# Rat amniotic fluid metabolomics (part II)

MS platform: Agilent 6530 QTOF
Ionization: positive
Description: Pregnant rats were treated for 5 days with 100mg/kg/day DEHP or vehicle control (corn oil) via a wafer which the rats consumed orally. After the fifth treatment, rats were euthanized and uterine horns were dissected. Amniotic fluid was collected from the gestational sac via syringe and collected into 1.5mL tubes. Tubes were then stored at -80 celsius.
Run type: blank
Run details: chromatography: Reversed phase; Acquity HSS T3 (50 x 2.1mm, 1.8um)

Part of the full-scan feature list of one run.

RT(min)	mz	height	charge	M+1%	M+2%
0.61	383.096	2.3e4	-	-	-
0.61	120.046	2.1e4	-	-	-
0.61	196.843	1.0e4	-	-	-
0.61	214.814	6.8e3	-	-	-
0.61	262.988	5.6e3	-	-	-
0.61	320.947	5.6e3	-	-	-
0.61	74.043	5.3e3	-	-	-
0.61	102.035	5.3e3	-	-	-
0.61	330.732	4.8e3	-	-	-
0.61	272.773	4.6e3	-	-	-
0.61	258.797	4.1e3	-	-	-
0.61	200.838	3.7e3	-	-	-
0.61	314.758	3.7e3	-	-	-
0.62	76.058	2.6e4	-	-	-
0.62	227.102	2.1e4	-	-	-
0.62	231.123	1.6e4	-	-	-
0.63	154.034	1.5e4	-	-	-
0.63	416.983	8.5e3	-	-	-
0.63	90.036	7.8e3	-	-	-
0.63	145.026	4.4e3	-	-	-
0.64	432.957	5.8e3	-	-	-
0.64	359.024	2.4e4	1	14	-
0.64	374.998	1.5e4	-	-	-
0.64	695.088	7.1e3	-	-	-
0.64	711.063	6.0e3	-	-	-
0.64	717.074	5.6e3	-	-	-
0.64	365.087	5.3e3	-	-	-
0.64	733.047	5.2e3	-	-	-
0.64	739.055	3.9e3	-	-	-
0.65	651.123	2.2e4	1	25	7
0.65	673.108	1.4e4	1	29	-
0.65	689.084	9.5e3	1	26	-
0.66	527.065	4.5e3	-	-	-
0.66	987.187	4.4e3	-	-	-
0.68	353.032	2.8e4	1	13	-
0.68	651.131	2.0e4	-	-	-
0.68	132.983	6.1e3	-	-	-
0.69	258.108	1.4e4	-	-	-
0.69	667.103	1.4e4	1	26	19
0.69	147.075	9.3e3	-	-	-
0.69	965.204	1.0e4	1	37	15
0.69	981.178	7.1e3	1	36	33
0.69	529.087	6.9e3	1	22	-
0.69	276.143	6.8e3	-	-	-
0.69	551.068	6.7e3	-	-	-
0.69	252.971	5.5e3	-	-	-
0.69	567.039	4.1e3	-	-	-
0.70	943.222	2.7e4	1	37	15
0.70	230.988	1.2e4	-	-	-
0.70	661.092	5.9e3	1	36	-
0.70	129.017	3.8e3	-	-	-
0.71	959.193	1.7e4	1	37	22
0.71	975.163	6.2e3	1	35	-
0.71	523.071	5.5e3	1	24	-
0.73	937.207	8.9e3	1	42	24
0.73	952.172	5.1e3	-	-	-
0.74	607.158	5.1e3	1	35	-
0.74	915.225	1.5e4	1	38	14
0.74	296.105	8.5e3	-	-	-
0.74	953.176	5.4e3	1	38	-
0.75	247.092	1.4e4	1	13	-
0.75	166.026	1.3e4	-	-	-
0.79	930.190	1.2e4	1	36	15
0.79	901.236	5.0e3	1	39	-
0.80	160.132	2.7e4	-	-	-
0.81	355.015	3.7e3	1	21	53
0.83	177.087	2.6e4	-	-	-
0.83	638.101	6.4e3	1	38	-
0.83	190.088	6.3e3	-	-	-
0.84	259.094	2.3e4	-	-	-
0.84	460.089	6.7e3	1	23	-
0.84	651.133	4.5e3	-	-	-
0.84	247.817	3.7e3	-	-	-
0.85	55.055	1.5e4	-	-	-
0.85	214.008	4.3e3	-	-	-
0.86	192.032	1.5e4	1	10	10
0.86	187.071	7.7e3	-	-	-
0.86	254.125	6.3e3	1	15	-
0.88	186.112	1.6e4	-	-	-
0.89	269.123	4.4e3	-	-	-
0.89	148.096	1.9e4	1	10	-
0.90	203.139	5.9e3	-	-	-
0.90	245.078	4.9e3	-	-	-
0.90	267.058	4.3e3	-	-	-
0.90	115.051	3.6e3	-	-	-
0.91	348.070	2.0e4	-	-	-
0.92	414.738	2.4e4	2	45	-
0.92	207.873	8.1e3	-	-	-
0.92	828.469	5.6e3	1	46	-
0.92	178.089	4.4e3	-	-	-
0.93	84.080	5.6e3	1	11	-
0.93	203.052	4.0e3	-	-	-
0.94	174.993	1.5e4	-	-	-
0.94	158.117	1.1e4	1	20	-
0.94	288.203	8.5e3	1	15	-
0.94	175.111	5.0e3	-	-	-
0.94	205.072	3.9e3	-	-	-
0.94	346.010	1.3e4	1	23	-
0.94	110.013	1.1e4	-	-	-
0.94	205.029	8.1e3	-	-	-
